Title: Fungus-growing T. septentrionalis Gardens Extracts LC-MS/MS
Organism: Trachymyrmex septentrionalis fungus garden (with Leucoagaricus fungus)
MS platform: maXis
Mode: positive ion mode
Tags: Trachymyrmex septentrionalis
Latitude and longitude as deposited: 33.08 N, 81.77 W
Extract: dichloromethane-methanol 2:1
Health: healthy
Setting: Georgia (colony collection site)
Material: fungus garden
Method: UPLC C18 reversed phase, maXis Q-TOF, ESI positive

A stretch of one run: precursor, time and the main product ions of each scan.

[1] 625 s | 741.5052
n, m/z, Relative intensity
1, 149.1328, 8
2, 228.1330, 8
3, 263.2395, 7
4, 323.3466, 6
5, 599.4978, 21
6, 600.5092, 8
7, 685.4305, 27
8, 686.4383, 10
9, 738.4999, 9
10, 741.5096, 100

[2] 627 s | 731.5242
n, m/z, Relative intensity
1, 172.0659, 18
2, 184.0810, 15
3, 547.4869, 16
4, 572.4503, 14
5, 686.4330, 64
6, 687.4438, 100
7, 688.4514, 29
8, 715.4570, 12
9, 728.4904, 17
10, 729.5630, 15

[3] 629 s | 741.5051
n, m/z, Relative intensity
1, 95.0883, 3
2, 263.2335, 3
3, 296.1835, 2
4, 391.2822, 2
5, 598.4850, 4
6, 599.4828, 3
7, 600.4975, 4
8, 685.4402, 4
9, 739.3270, 5
10, 741.5027, 100

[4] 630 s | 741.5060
n, m/z, Relative intensity
1, 157.0136, 3
2, 190.9692, 3
3, 218.0203, 3
4, 411.2542, 3
5, 477.0364, 3
6, 599.4976, 13
7, 600.4820, 4
8, 669.9506, 3
9, 739.5197, 3
10, 741.5036, 100

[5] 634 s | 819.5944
n, m/z, Relative intensity
1, 158.9645, 10
2, 323.1498, 7
3, 332.0285, 7
4, 461.0673, 8
5, 554.0181, 9
6, 675.2695, 9
7, 682.2590, 8
8, 685.4362, 8
9, 817.5945, 26
10, 819.5872, 100

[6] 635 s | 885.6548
n, m/z, Relative intensity
1, 204.0622, 15
2, 314.9655, 14
3, 353.1246, 16
4, 359.2874, 14
5, 717.4789, 13
6, 773.5106, 19
7, 774.4768, 15
8, 819.5983, 16
9, 882.4927, 13
10, 885.6454, 100

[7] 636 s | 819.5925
n, m/z, Relative intensity
1, 271.0270, 8
2, 277.0281, 9
3, 428.2870, 8
4, 522.2729, 8
5, 577.3270, 8
6, 582.5536, 8
7, 593.3022, 9
8, 651.4128, 8
9, 817.5645, 15
10, 819.5879, 100

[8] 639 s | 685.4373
n, m/z, Relative intensity
1, 117.9588, 9
2, 393.0844, 8
3, 399.0204, 9
4, 423.1357, 12
5, 615.4935, 100
6, 616.5018, 10
7, 642.9708, 14
8, 669.6108, 9
9, 683.6178, 9
10, 685.4365, 83

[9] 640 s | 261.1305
n, m/z, Relative intensity
1, 125.0665, 42
2, 133.9810, 88
3, 158.0979, 59
4, 180.1331, 73
5, 208.1099, 96
6, 221.8798, 77
7, 242.1875, 50
8, 259.1021, 100
9, 259.1669, 67

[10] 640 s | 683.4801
n, m/z, Relative intensity
1, 167.1434, 12
2, 191.0168, 9
3, 313.2720, 13
4, 463.2713, 10
5, 615.4952, 100
6, 616.4969, 43
7, 617.5018, 14
8, 635.2523, 9
9, 642.9752, 9
10, 681.2728, 15

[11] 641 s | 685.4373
n, m/z, Relative intensity
1, 233.0157, 8
2, 244.0377, 8
3, 250.9941, 8
4, 430.3654, 8
5, 563.5075, 6
6, 615.4959, 46
7, 616.5073, 16
8, 617.5203, 7
9, 679.4457, 11
10, 685.4308, 100

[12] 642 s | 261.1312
n, m/z, Relative intensity
1, 95.0605, 17
2, 123.0564, 11
3, 159.0933, 10
4, 161.0751, 13
5, 185.0961, 12
6, 202.8655, 11
7, 204.8609, 10
8, 218.0918, 12
9, 242.1627, 10
10, 261.1285, 100

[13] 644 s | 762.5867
n, m/z, Relative intensity
1, 164.0058, 16
2, 439.2217, 9
3, 477.3201, 10
4, 494.3495, 11
5, 494.3710, 12
6, 606.4684, 26
7, 621.4828, 13
8, 650.4715, 28
9, 651.4671, 11
10, 762.5880, 100

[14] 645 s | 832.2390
n, m/z, Relative intensity
1, 148.0679, 25
2, 221.0765, 35
3, 281.0536, 32
4, 285.0086, 18
5, 299.0619, 25
6, 341.0134, 19
7, 355.0730, 100
8, 356.0749, 16
9, 359.0204, 21
10, 415.0324, 24

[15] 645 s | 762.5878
n, m/z, Relative intensity
1, 120.9694, 11
2, 164.0105, 27
3, 448.3528, 11
4, 599.4916, 20
5, 605.4547, 17
6, 621.4819, 18
7, 650.4603, 55
8, 651.4651, 14
9, 720.4598, 13
10, 762.5856, 100

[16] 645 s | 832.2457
n, m/z, Relative intensity
1, 147.0646, 26
2, 149.0468, 20
3, 240.0923, 25
4, 281.0512, 22
5, 299.0642, 26
6, 355.0705, 100
7, 356.0690, 30
8, 419.0082, 16
9, 429.0916, 31
10, 719.4955, 19

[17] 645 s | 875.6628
n, m/z, Relative intensity
1, 249.9238, 13
2, 282.0451, 12
3, 356.0727, 11
4, 488.9771, 11
5, 577.0959, 12
6, 591.3716, 11
7, 707.2836, 13
8, 873.0485, 15
9, 874.1061, 11
10, 875.6558, 100

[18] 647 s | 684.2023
n, m/z, Relative intensity
1, 149.0430, 36
2, 207.0295, 23
3, 221.0852, 35
4, 225.0428, 52
5, 239.0924, 28
6, 341.0185, 95
7, 342.0196, 31
8, 355.0715, 49
9, 359.0302, 100
10, 429.0898, 69

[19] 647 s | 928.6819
n, m/z, Relative intensity
1, 198.9623, 12
2, 226.1464, 11
3, 362.1647, 33
4, 479.2322, 11
5, 526.4995, 13
6, 621.3444, 15
7, 659.2742, 13
8, 863.6462, 12
9, 926.6947, 17
10, 928.6783, 100

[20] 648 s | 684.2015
n, m/z, Relative intensity
1, 221.0867, 57
2, 225.0448, 28
3, 239.0952, 37
4, 266.9997, 29
5, 341.0171, 100
6, 343.0140, 23
7, 355.0676, 89
8, 359.0250, 71
9, 360.0289, 24
10, 429.0867, 80

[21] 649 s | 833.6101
n, m/z, Relative intensity
1, 173.0799, 12
2, 267.0859, 52
3, 285.0912, 15
4, 355.0689, 28
5, 356.0706, 11
6, 359.0317, 9
7, 721.4977, 13
8, 773.5823, 10
9, 831.6226, 46
10, 833.6119, 100

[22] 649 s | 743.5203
n, m/z, Relative intensity
1, 96.0272, 17
2, 229.1336, 19
3, 508.4343, 17
4, 599.4781, 22
5, 600.5140, 27
6, 631.4480, 20
7, 679.5170, 17
8, 741.0572, 17
9, 741.4785, 32
10, 743.5184, 100

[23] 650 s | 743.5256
n, m/z, Relative intensity
1, 109.1027, 15
2, 193.1282, 12
3, 355.2119, 13
4, 360.0594, 13
5, 410.3079, 13
6, 562.3613, 14
7, 600.5037, 16
8, 647.2038, 12
9, 741.5091, 19
10, 743.5198, 100

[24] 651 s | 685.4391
n, m/z, Relative intensity
1, 119.9601, 21
2, 221.0843, 29
3, 359.0326, 16
4, 360.0363, 13
5, 452.9818, 16
6, 460.8573, 18
7, 476.0119, 16
8, 525.3508, 14
9, 683.4407, 26
10, 685.4335, 100

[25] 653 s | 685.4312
n, m/z, Relative intensity
1, 257.1704, 12
2, 285.0794, 12
3, 302.9846, 12
4, 325.3237, 14
5, 342.1251, 12
6, 360.0191, 17
7, 368.9788, 14
8, 625.0220, 13
9, 683.4786, 15
10, 685.4327, 100

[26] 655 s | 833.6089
n, m/z, Relative intensity
1, 127.0624, 11
2, 158.9615, 10
3, 249.0767, 25
4, 265.9074, 12
5, 267.0878, 30
6, 285.0992, 16
7, 721.4957, 11
8, 774.5816, 17
9, 831.6204, 38
10, 833.5985, 100

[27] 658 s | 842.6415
n, m/z, Relative intensity
1, 115.9667, 14
2, 153.0585, 14
3, 258.9968, 11
4, 321.1996, 10
5, 336.9930, 12
6, 732.5398, 10
7, 776.9965, 11
8, 802.5822, 12
9, 840.6462, 40
10, 842.6463, 100

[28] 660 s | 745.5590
n, m/z, Relative intensity
1, 95.0877, 4
2, 391.1813, 3
3, 409.1919, 7
4, 521.3011, 4
5, 603.5475, 4
6, 633.4332, 17
7, 634.4338, 21
8, 663.9390, 4
9, 743.5688, 10
10, 745.5594, 100

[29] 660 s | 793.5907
n, m/z, Relative intensity
1, 102.0702, 18
2, 195.1044, 13
3, 226.9484, 16
4, 323.1096, 19
5, 425.3657, 20
6, 513.2977, 14
7, 513.3584, 30
8, 709.9620, 15
9, 791.5292, 19
10, 793.5930, 100

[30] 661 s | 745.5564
n, m/z, Relative intensity
1, 409.1783, 2
2, 521.2614, 3
3, 521.3118, 10
4, 522.3138, 2
5, 633.4309, 22
6, 634.4371, 14
7, 635.4199, 2
8, 743.5754, 3
9, 744.0291, 2
10, 745.5571, 100
